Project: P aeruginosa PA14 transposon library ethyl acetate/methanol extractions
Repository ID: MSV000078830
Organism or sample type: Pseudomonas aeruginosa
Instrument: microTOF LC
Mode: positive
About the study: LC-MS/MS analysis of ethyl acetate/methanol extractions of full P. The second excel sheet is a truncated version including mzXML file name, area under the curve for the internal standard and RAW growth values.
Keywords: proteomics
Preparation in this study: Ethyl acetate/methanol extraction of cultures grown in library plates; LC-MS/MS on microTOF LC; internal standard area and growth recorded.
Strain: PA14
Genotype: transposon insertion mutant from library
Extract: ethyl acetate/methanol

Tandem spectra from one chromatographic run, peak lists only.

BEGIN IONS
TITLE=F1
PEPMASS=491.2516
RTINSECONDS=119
427.2096 18
341.1866 66
246.0379 16
245.1136 16
244.1367 54
229.1573 100
183.1576 23
182.0466 23
171.0806 28
120.0810 17
END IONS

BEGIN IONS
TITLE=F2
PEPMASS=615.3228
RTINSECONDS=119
369.1810 19
351.1717 8
249.1142 8
248.1202 9
247.1157 100
240.1373 19
222.1339 9
209.0938 8
150.0618 6
129.1069 7
END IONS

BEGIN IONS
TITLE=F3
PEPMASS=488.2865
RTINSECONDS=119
342.1919 27
341.1869 83
245.1350 34
244.1353 100
229.1566 52
226.1309 23
217.1353 79
201.1398 23
195.1246 22
120.0852 20
END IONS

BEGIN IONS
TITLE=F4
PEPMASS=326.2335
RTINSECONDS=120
229.1613 9
215.1411 13
214.1339 12
213.1286 100
211.1478 7
183.1562 10
157.1017 5
116.0764 8
86.0955 8
70.0691 17
END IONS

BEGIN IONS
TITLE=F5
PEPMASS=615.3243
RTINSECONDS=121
386.1804 15
369.1811 20
368.1574 14
340.2016 9
247.1144 100
229.1576 15
222.1262 9
205.1008 11
129.1101 20
101.0717 8
END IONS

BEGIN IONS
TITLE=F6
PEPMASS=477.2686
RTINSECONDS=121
378.1346 13
249.0919 26
230.1586 15
229.1596 100
214.0583 41
168.0660 32
157.0982 23
151.0653 32
150.0596 24
74.0641 18
END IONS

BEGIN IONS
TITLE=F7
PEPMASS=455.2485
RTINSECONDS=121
388.1997 7
349.7540 9
329.1572 8
230.1245 8
216.1453 7
215.1430 100
211.1404 10
137.0683 7
120.0923 11
102.0623 15
END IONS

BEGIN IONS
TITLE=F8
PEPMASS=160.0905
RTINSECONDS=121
144.0733 35
117.0592 100
115.0541 26
77.0422 41
END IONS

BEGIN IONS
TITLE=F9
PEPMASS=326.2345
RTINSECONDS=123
229.1548 6
215.1458 8
214.1325 10
213.1274 100
185.1676 4
183.1512 5
146.0283 5
116.0750 19
86.0989 9
70.0679 12
END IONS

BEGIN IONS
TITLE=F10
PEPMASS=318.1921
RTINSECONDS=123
301.1716 21
300.1749 100
256.1207 17
255.1173 29
244.1709 31
227.1237 46
203.1210 18
181.0985 33
173.1341 17
160.0827 28
END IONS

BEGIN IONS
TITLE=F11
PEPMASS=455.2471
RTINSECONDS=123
292.1363 3
245.1106 8
241.0830 4
216.1464 12
215.1434 100
213.0915 12
195.0780 5
181.1012 3
84.0477 4
70.0702 5
END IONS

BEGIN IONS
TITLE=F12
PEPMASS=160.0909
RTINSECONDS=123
132.0797 17
130.0704 30
118.0663 26
117.0616 100
116.0544 37
106.0551 25
105.0511 20
95.0551 25
91.0566 16
79.0207 18
END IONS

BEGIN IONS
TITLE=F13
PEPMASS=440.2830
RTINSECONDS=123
327.1680 32
229.1562 29
213.0942 31
212.1063 100
211.1451 25
195.0791 20
184.1120 52
183.1558 35
171.0757 23
167.0842 28
END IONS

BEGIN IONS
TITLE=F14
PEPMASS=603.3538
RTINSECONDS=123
407.1894 8
261.1297 9
245.1316 15
244.1329 100
233.1333 12
227.1031 11
197.1315 23
169.1387 11
147.0814 21
136.0809 9
END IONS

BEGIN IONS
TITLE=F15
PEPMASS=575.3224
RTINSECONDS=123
428.2178 100
332.1530 13
331.1626 35
245.1326 51
234.1246 16
226.1228 41
217.1367 52
216.1006 12
198.1287 15
120.0867 23
END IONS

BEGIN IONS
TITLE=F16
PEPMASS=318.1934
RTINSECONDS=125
301.1713 19
300.1741 100
255.1211 20
244.1692 23
227.1211 54
181.1015 19
153.1059 24
147.1178 18
130.0707 16
129.1063 13
END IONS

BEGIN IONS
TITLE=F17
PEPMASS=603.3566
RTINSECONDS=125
504.2444 11
407.1965 10
261.1294 9
245.1376 12
244.1335 100
233.1325 10
227.1065 7
197.1312 12
169.1376 14
147.0809 14
END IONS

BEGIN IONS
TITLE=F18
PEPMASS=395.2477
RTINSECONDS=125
267.1287 16
266.1240 100
249.1010 47
245.1125 16
217.1182 31
155.0951 77
110.0755 94
86.0960 14
84.0852 14
70.0695 21
END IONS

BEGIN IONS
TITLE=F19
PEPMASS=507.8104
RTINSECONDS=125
473.2203 19
363.1867 24
337.1958 16
328.1864 16
315.1760 18
314.1729 63
266.1353 31
218.1255 17
217.1218 100
191.0815 23
END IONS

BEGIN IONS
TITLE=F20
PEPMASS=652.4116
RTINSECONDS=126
634.3538 11
339.2065 19
322.1796 14
321.1939 8
315.1776 15
314.1743 100
276.1745 8
217.1221 33
209.0997 6
208.1122 11
END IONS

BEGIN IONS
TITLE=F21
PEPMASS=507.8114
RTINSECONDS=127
474.2105 30
363.1807 31
346.1566 37
345.1697 28
328.1909 23
314.1750 78
266.1304 41
217.1241 100
191.0856 20
110.0746 25
END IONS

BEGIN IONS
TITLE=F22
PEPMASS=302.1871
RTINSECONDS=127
261.1276 34
244.1291 56
233.1325 74
227.1090 36
197.1312 52
169.1359 100
136.0828 67
130.0517 46
84.0480 31
70.0691 77
END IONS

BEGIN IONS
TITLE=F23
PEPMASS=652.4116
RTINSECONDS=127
634.3608 19
339.2045 19
322.1822 18
321.1961 10
315.1829 22
314.1771 100
276.1750 16
217.1247 43
211.1465 11
208.1140 31
END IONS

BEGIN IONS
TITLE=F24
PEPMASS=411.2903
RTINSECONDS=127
297.1437 9
244.1362 10
232.1463 9
214.1266 29
213.1271 100
181.0992 10
171.1521 13
166.0538 11
121.0931 9
70.0702 17
END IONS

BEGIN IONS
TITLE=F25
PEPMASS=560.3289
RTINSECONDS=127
344.1833 6
245.1162 7
232.1069 5
231.1023 62
218.1259 11
217.1228 100
203.1079 39
199.1186 4
168.0717 6
140.0758 8
END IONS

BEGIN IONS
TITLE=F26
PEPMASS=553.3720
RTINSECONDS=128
440.2554 6
245.1359 14
244.1352 100
229.1586 9
227.1109 6
213.1225 6
211.1522 22
183.1532 13
169.1400 11
147.0785 8
END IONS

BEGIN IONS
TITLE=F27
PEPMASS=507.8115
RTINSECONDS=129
474.2147 29
363.1800 36
346.1583 19
345.1671 20
314.1741 54
266.1297 37
217.1233 100
208.1098 23
155.0974 21
110.0760 26
END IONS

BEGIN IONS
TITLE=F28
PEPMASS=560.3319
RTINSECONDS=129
330.2071 4
245.1166 5
232.1064 7
231.1028 48
218.1246 9
217.1246 100
203.1065 38
199.1116 4
168.0670 5
70.0707 4
END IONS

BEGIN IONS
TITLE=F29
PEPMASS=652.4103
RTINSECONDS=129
634.3519 10
339.2053 14
322.1826 12
321.1945 7
315.1786 11
314.1750 100
226.1211 8
217.1232 29
208.1149 9
181.1024 11
END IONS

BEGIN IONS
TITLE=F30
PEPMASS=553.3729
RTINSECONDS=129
327.1698 11
245.1360 7
244.1342 100
229.1609 7
227.1091 7
212.1103 15
211.1487 30
184.1110 8
183.1526 15
147.0795 17
END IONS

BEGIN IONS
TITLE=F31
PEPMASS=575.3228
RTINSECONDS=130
428.2146 100
331.1676 45
313.1517 19
245.1337 50
244.1275 21
234.1139 16
226.1243 40
217.1347 62
120.0914 14
86.1002 14
END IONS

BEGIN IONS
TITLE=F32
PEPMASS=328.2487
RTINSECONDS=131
230.1570 14
229.1585 100
216.1460 9
215.1433 59
213.1315 11
190.0455 8
183.1480 16
169.1387 12
86.1021 10
70.0699 30
END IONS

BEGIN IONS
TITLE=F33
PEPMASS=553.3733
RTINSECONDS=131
343.2046 3
310.2199 5
292.2103 3
245.1350 9
244.1339 100
212.1485 3
211.1478 19
183.1544 12
169.1382 4
147.0782 11
END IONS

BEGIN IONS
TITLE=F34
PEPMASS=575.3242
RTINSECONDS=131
429.2229 27
428.2188 100
331.1644 35
314.1420 25
245.1298 65
226.1239 27
217.1333 74
195.1182 19
126.0601 17
120.0910 26
END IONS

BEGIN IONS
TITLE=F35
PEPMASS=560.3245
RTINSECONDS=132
316.1542 20
246.1167 26
245.1199 100
244.1395 40
231.1008 40
217.1247 88
203.1054 35
199.1178 19
169.1011 50
141.1060 36
END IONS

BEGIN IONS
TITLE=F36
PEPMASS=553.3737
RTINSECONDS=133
245.1362 6
244.1350 100
227.1071 4
211.1490 17
183.1541 8
147.0796 11
END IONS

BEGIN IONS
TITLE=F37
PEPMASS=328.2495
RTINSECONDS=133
229.1602 12
216.1477 15
215.1432 100
184.1575 4
183.1505 8
86.0964 6
70.0689 8
END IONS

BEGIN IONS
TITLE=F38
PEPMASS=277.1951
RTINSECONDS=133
244.1306 60
227.1018 39
212.1519 22
211.1482 57
194.1305 41
183.1533 85
169.1382 100
147.0842 30
86.0990 24
70.0672 38
END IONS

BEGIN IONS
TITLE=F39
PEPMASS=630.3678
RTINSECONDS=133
391.2021 12
387.2051 11
369.1897 8
359.2063 4
245.1379 17
244.1336 100
240.1396 5
227.1080 6
147.0811 16
129.1083 6
END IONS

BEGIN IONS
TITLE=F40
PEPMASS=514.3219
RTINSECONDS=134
416.2243 21
415.2226 100
383.1946 23
285.1299 19
284.1294 89
243.1406 22
197.1307 32
187.0775 16
169.1375 21
155.0855 67
END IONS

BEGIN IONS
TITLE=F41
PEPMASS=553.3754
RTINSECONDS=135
245.1354 8
244.1353 100
227.1063 6
211.1481 17
197.1350 3
183.1547 13
169.1368 3
147.0814 18
END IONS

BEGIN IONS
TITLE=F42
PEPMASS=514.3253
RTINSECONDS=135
416.2233 24
415.2227 100
284.1288 88
256.1347 20
243.1383 35
197.1313 24
187.0723 23
169.1380 20
159.0804 22
155.0863 68
END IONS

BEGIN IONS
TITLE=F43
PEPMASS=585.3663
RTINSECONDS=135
472.2393 49
454.2263 25
357.1804 21
339.2155 19
258.1128 22
226.1217 100
199.1167 22
101.0718 19
86.1015 23
70.0659 22
END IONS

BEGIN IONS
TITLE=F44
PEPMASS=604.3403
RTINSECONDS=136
489.2404 63
441.2366 32
360.1940 50
326.1764 89
261.1287 100
233.1344 72
227.1055 98
197.1322 68
169.1374 64
116.0742 26
END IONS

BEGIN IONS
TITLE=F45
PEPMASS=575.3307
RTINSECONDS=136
429.2144 20
428.2159 100
332.1743 16
331.1646 44
245.1331 53
226.1211 29
217.1349 62
216.0982 18
120.0854 19
70.0712 17
END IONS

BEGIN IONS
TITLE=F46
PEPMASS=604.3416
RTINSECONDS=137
489.2381 71
441.2359 32
360.1967 36
326.1758 73
261.1288 100
233.1331 62
227.1077 91
197.1324 54
169.1373 65
136.0799 52
END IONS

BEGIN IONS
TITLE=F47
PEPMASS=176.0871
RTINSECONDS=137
174.0932 10
160.0785 14
159.0708 100
158.0651 14
144.0505 7
134.0627 9
130.0703 41
120.0486 21
104.0518 7
93.0627 6
END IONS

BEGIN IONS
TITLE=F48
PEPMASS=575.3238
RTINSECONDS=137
429.2194 14
428.2184 100
331.1696 56
245.1315 54
234.1152 34
226.1241 36
218.1412 14
217.1372 93
216.1058 16
120.0880 24
END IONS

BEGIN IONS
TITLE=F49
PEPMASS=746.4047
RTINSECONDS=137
682.3597 50
488.2965 27
292.1322 22
259.0786 40
245.1729 29
244.1722 100
226.1646 19
217.1383 68
195.0824 14
167.0922 15
END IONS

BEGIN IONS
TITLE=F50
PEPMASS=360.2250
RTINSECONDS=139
312.1973 3
230.1614 18
229.1601 100
201.1090 6
183.1559 5
181.1005 9
104.0574 16
70.0690 16
END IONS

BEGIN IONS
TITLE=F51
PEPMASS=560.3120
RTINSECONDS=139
413.2235 4
392.1827 14
316.1677 8
298.1587 6
246.1224 12
245.1186 100
217.1364 6
169.1007 35
141.1066 21
120.0852 7
END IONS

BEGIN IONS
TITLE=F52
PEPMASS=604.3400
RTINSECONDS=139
489.2400 58
441.2343 37
360.1890 63
326.1769 47
261.1282 51
245.1229 44
233.1310 100
227.1100 58
197.1329 65
169.1379 68
END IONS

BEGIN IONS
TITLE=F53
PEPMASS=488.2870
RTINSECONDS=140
341.1872 77
261.1249 12
245.1293 16
244.1328 100
233.1282 15
227.1013 12
218.1421 18
217.1389 53
147.0815 17
120.0846 32
END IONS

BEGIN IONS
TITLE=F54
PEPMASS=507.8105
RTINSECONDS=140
491.2391 22
475.2075 33
363.1762 22
345.1689 20
314.1757 59
266.1265 26
235.1199 28
218.1263 23
217.1210 100
208.1107 22
END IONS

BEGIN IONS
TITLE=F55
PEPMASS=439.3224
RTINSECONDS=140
327.2121 22
326.2099 59
229.1596 100
217.1201 25
213.1261 36
212.1497 17
211.1488 88
183.1540 83
116.0723 13
70.0697 27
END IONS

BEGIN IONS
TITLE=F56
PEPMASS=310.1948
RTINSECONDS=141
300.1740 17
244.1709 85
226.1567 39
217.1367 100
209.1363 19
147.1155 43
130.0885 31
120.0856 34
104.0568 30
70.0683 29
END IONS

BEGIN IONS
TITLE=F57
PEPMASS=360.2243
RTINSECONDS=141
230.1593 10
229.1586 100
201.1126 7
183.1521 6
181.1040 4
153.1070 4
104.0567 11
70.0698 7
END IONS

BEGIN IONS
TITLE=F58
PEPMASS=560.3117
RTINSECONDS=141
392.1829 7
360.1999 4
316.1714 12
298.1596 4
246.1248 9
245.1183 100
217.1369 9
169.1019 31
141.1076 10
120.0839 5
END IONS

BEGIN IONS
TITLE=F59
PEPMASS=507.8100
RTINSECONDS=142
473.2250 29
363.1812 34
346.1560 25
345.1775 38
328.1865 27
314.1744 58
266.1287 38
246.1195 23
217.1236 100
155.0957 28
END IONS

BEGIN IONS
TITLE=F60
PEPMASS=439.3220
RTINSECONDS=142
326.2085 64
324.2353 15
244.1622 11
235.1313 11
229.1578 100
227.1091 12
226.1543 12
211.1481 66
183.1513 78
70.0675 16
END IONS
